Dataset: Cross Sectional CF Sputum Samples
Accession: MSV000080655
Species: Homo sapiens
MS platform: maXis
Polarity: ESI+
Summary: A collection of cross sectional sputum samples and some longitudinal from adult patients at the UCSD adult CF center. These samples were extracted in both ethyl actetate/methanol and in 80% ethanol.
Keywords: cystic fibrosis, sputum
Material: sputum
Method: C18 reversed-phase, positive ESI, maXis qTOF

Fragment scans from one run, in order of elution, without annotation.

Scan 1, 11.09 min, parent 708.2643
667.2377=1.00;669.2358=0.57;
668.2407=0.34;670.2337=0.21;
704.4587=0.12;685.2507=0.10;
687.2429=0.10;671.2278=0.10;
185.0774=0.10;653.2135=0.08;
433.1187=0.07;133.0888=0.06;
708.2601=0.06;370.2350=0.06;
135.0037=0.06;184.0770=0.06;
250.9610=0.06;417.1005=0.06

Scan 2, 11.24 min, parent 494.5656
494.5616=1.00;90.9784=0.26;
236.2405=0.22;184.8870=0.19;
270.3156=0.17;80.9487=0.15;
470.5173=0.14;242.1620=0.13;
176.0632=0.12;240.0167=0.11;
158.9642=0.11;233.0401=0.11;
252.2666=0.11;361.2101=0.11;
182.0885=0.11;123.0108=0.10;
147.0141=0.10;162.0519=0.09

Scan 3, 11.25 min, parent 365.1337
199.1699=1.00;240.1430=1.00;
82.9498=0.93;349.1803=0.82;
325.2012=0.76;363.2412=0.76;
90.9803=0.74;265.1190=0.61;
265.1416=0.61;304.1585=0.58;
324.3342=0.56;258.1543=0.50;
258.1000=0.47;320.0879=0.47;
234.1126=0.40;224.1500=0.39;
158.9617=0.33

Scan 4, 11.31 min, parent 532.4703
299.0629=1.00;532.4662=0.81;
262.2533=0.30;104.0084=0.24;
284.2920=0.21;355.0664=0.21;
167.0553=0.16;163.0074=0.16;
344.9765=0.16;149.0469=0.16;
158.9657=0.15;281.2600=0.15;
318.9828=0.14;139.8768=0.14;
223.0644=0.14;503.5253=0.14;
89.0603=0.14;124.0891=0.14

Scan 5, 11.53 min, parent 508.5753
508.5782=1.00;256.2644=0.11;
284.2935=0.09;184.9126=0.06;
197.8471=0.06;97.1056=0.05;
345.8437=0.05;172.1074=0.05;
236.9918=0.05;254.2805=0.05;
271.3166=0.05;210.9965=0.05;
116.1027=0.05;319.9728=0.05;
506.5029=0.05;240.2407=0.05;
166.0948=0.05;190.0159=0.05

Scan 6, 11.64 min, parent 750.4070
709.3811=1.00;711.3798=0.66;
710.3837=0.55;712.3821=0.39;
184.0714=0.15;605.4967=0.14;
216.9215=0.12;250.1620=0.12;
361.2654=0.11;115.1099=0.11;
186.0533=0.10;276.8766=0.10;
243.1686=0.10;132.9881=0.10;
327.7876=0.09;673.1986=0.09;
390.2789=0.09;453.1310=0.09

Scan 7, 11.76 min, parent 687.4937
687.4927=1.00;269.2191=0.16;
151.1180=0.14;628.1642=0.13;
327.2345=0.13;328.2801=0.12;
383.2574=0.11;683.5367=0.11;
521.4346=0.11;134.0628=0.11;
331.2692=0.11;379.9557=0.11;
309.3421=0.10;384.2775=0.10;
217.1924=0.10;596.4389=0.10;
85.0650=0.09;91.0522=0.09

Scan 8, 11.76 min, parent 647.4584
647.4532=1.00;347.1783=0.18;
441.2901=0.17;95.0848=0.12;
54.0117=0.12;292.1344=0.10;
170.9492=0.10;173.9854=0.10;
254.0595=0.10;166.1003=0.10;
147.1175=0.10;264.2646=0.10;
645.5518=0.10;189.1705=0.09;
136.1215=0.09;289.2501=0.09;
178.9047=0.09;282.8352=0.09

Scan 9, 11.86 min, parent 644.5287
644.5311=1.00;359.2447=0.27;
592.3890=0.26;282.8320=0.24;
642.5125=0.24;642.9384=0.23;
275.9836=0.22;452.2166=0.22;
262.2424=0.21;189.1661=0.21;
152.0113=0.19;256.1998=0.19;
280.8421=0.19;505.3864=0.19;
591.4057=0.19;533.3730=0.18;
127.1166=0.18;640.5765=0.18

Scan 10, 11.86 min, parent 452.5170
452.5147=1.00;222.1126=0.13;
286.8547=0.09;161.0562=0.09;
128.1497=0.09;392.2915=0.08;
226.2468=0.08;337.0800=0.07;
366.1760=0.07;283.2668=0.07;
382.1911=0.07;241.1388=0.06;
335.2213=0.06;378.3997=0.06;
360.2544=0.05;399.1446=0.04;
181.8282=0.04

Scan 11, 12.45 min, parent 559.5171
559.5125=1.00;216.9198=0.26;
198.8610=0.25;158.9651=0.23;
163.0172=0.17;309.2966=0.17;
162.0457=0.17;168.0376=0.16;
162.9969=0.15;80.9485=0.15;
262.0717=0.14;213.9729=0.13;
218.9419=0.13;151.0178=0.13;
393.2210=0.13;159.9630=0.13;
296.9037=0.13;184.8805=0.12

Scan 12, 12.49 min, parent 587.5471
587.5488=1.00;226.9492=0.15;
512.4442=0.12;295.2068=0.12;
83.0637=0.11;427.4743=0.11;
242.9817=0.10;218.9205=0.10;
282.2835=0.10;579.4426=0.09;
132.9853=0.09;585.5358=0.09;
293.1134=0.09;264.8431=0.09;
295.9041=0.09;337.2328=0.09;
384.8690=0.09;585.3915=0.09
